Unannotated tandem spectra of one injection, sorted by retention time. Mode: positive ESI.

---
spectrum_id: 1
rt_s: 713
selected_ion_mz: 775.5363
mass: [115.839, 138.163, 146.984, 184.069, 194.132, 263.087, 398.169, 645.390, 663.414, 775.536]
h: [15, 15, 15, 27, 15, 15, 15, 15, 19, 100]

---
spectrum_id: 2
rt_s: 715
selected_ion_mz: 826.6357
mass: [249.112, 263.080, 285.101, 307.079, 325.093, 326.091, 363.151, 381.152, 382.155, 645.484]
h: [16, 24, 23, 100, 43, 22, 28, 72, 42, 26]

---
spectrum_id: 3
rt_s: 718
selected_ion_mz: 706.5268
mass: [125.000, 175.134, 184.072, 185.077, 199.118, 264.120, 594.398, 642.534, 664.472, 704.602]
h: [14, 14, 100, 13, 12, 15, 24, 13, 14, 12]

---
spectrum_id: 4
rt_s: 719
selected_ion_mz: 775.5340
mass: [101.065, 184.073, 221.116, 267.089, 285.090, 381.148, 597.490, 663.404, 773.605, 775.537]
h: [5, 8, 7, 12, 7, 6, 5, 14, 7, 100]

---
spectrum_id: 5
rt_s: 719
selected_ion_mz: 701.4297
mass: [184.070, 185.075, 576.501, 577.498, 624.913, 645.370, 645.444, 646.372, 647.386, 660.526]
h: [29, 10, 12, 10, 8, 100, 10, 46, 16, 8]

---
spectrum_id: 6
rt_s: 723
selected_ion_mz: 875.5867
mass: [239.093, 290.180, 323.112, 324.119, 578.456, 749.513, 815.578, 872.618, 873.630, 875.588]
h: [13, 13, 49, 24, 13, 14, 14, 100, 30, 61]

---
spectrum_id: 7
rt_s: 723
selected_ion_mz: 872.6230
mass: [80.942, 323.112, 397.187, 436.235, 437.226, 509.311, 749.505, 815.571, 870.610, 872.623]
h: [16, 100, 17, 17, 20, 34, 17, 16, 44, 46]

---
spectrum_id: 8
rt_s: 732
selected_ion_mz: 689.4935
mass: [279.150, 465.230, 485.426, 577.374, 577.390, 578.376, 662.901, 686.527, 687.462, 689.491]
h: [10, 10, 11, 12, 14, 21, 10, 13, 11, 100]

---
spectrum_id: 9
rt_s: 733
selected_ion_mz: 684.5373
mass: [147.047, 149.054, 162.999, 167.071, 239.051, 240.057, 257.064, 267.184, 295.115, 682.593]
h: [18, 27, 23, 26, 100, 18, 19, 21, 36, 21]

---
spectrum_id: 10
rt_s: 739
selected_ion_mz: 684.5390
mass: [149.054, 164.006, 221.044, 239.054, 240.055, 241.067, 257.059, 258.074, 295.113, 313.126]
h: [20, 14, 22, 100, 29, 18, 20, 14, 21, 26]

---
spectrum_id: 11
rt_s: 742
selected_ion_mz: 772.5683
mass: [101.068, 137.094, 207.098, 226.949, 265.070, 335.215, 391.278, 520.363, 625.164, 772.565]
h: [24, 20, 19, 21, 34, 24, 38, 19, 23, 100]

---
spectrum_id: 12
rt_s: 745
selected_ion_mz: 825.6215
mass: [167.073, 182.197, 252.264, 264.262, 282.285, 629.602, 691.506, 822.642, 823.536, 823.658]
h: [18, 17, 23, 28, 19, 18, 22, 100, 17, 52]

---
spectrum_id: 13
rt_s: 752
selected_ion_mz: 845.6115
mass: [175.126, 279.086, 431.731, 535.189, 713.157, 780.545, 789.555, 842.641, 843.607, 845.605]
h: [15, 25, 15, 14, 15, 32, 15, 24, 27, 100]

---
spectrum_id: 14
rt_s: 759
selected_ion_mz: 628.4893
mass: [97.060, 122.094, 211.170, 390.450, 491.192, 557.924, 560.500, 561.505, 562.510, 563.513]
h: [5, 5, 6, 5, 5, 6, 100, 37, 16, 10]

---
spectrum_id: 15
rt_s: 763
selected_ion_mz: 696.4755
mass: [181.048, 207.064, 235.059, 253.069, 254.071, 327.140, 560.496, 561.500, 562.510, 694.634]
h: [22, 27, 9, 50, 8, 17, 100, 35, 9, 11]

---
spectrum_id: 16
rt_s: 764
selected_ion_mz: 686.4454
mass: [110.062, 149.041, 177.107, 188.196, 193.060, 241.064, 379.253, 560.501, 561.503, 562.509]
h: [9, 9, 9, 11, 11, 16, 9, 100, 45, 18]

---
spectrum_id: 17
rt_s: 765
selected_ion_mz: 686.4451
mass: [123.086, 135.115, 169.083, 207.994, 241.067, 283.822, 303.229, 560.496, 561.504, 561.674]
h: [12, 13, 12, 12, 20, 16, 14, 100, 45, 12]

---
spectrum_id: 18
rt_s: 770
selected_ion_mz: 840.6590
mass: [178.122, 215.073, 279.083, 280.092, 290.149, 297.098, 298.095, 336.142, 409.224, 837.671]
h: [17, 18, 94, 23, 20, 100, 18, 18, 24, 18]

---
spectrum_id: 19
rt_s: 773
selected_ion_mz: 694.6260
mass: [163.073, 181.046, 207.060, 209.078, 235.057, 253.067, 309.130, 560.502, 561.502, 694.627]
h: [14, 32, 19, 25, 19, 100, 17, 30, 9, 16]

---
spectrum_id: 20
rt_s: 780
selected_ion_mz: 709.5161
mass: [322.159, 495.264, 551.326, 552.326, 553.335, 607.393, 608.390, 663.453, 664.460, 665.458]
h: [13, 43, 89, 42, 21, 100, 67, 79, 52, 18]

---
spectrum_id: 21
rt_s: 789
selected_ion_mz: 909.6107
mass: [124.083, 138.826, 148.088, 244.151, 245.098, 247.164, 248.163, 249.162, 283.016, 780.544]
h: [41, 9, 8, 9, 11, 100, 20, 11, 9, 8]

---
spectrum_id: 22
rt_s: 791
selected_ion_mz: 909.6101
mass: [124.084, 125.083, 184.074, 226.949, 244.156, 247.164, 248.168, 249.154, 283.015, 839.676]
h: [30, 8, 7, 4, 7, 100, 13, 4, 13, 6]

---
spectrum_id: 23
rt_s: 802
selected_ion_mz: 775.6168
mass: [104.100, 159.064, 184.071, 185.073, 301.000, 306.883, 559.261, 629.541, 633.577, 634.581]
h: [16, 10, 100, 38, 10, 10, 10, 10, 23, 14]

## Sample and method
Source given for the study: Homo sapiens
Acquired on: maXis
Preparation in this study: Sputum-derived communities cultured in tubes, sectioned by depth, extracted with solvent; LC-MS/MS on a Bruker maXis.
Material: sputum culture section
Treatment: tobramycin
Data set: 3D WinCF Tubes
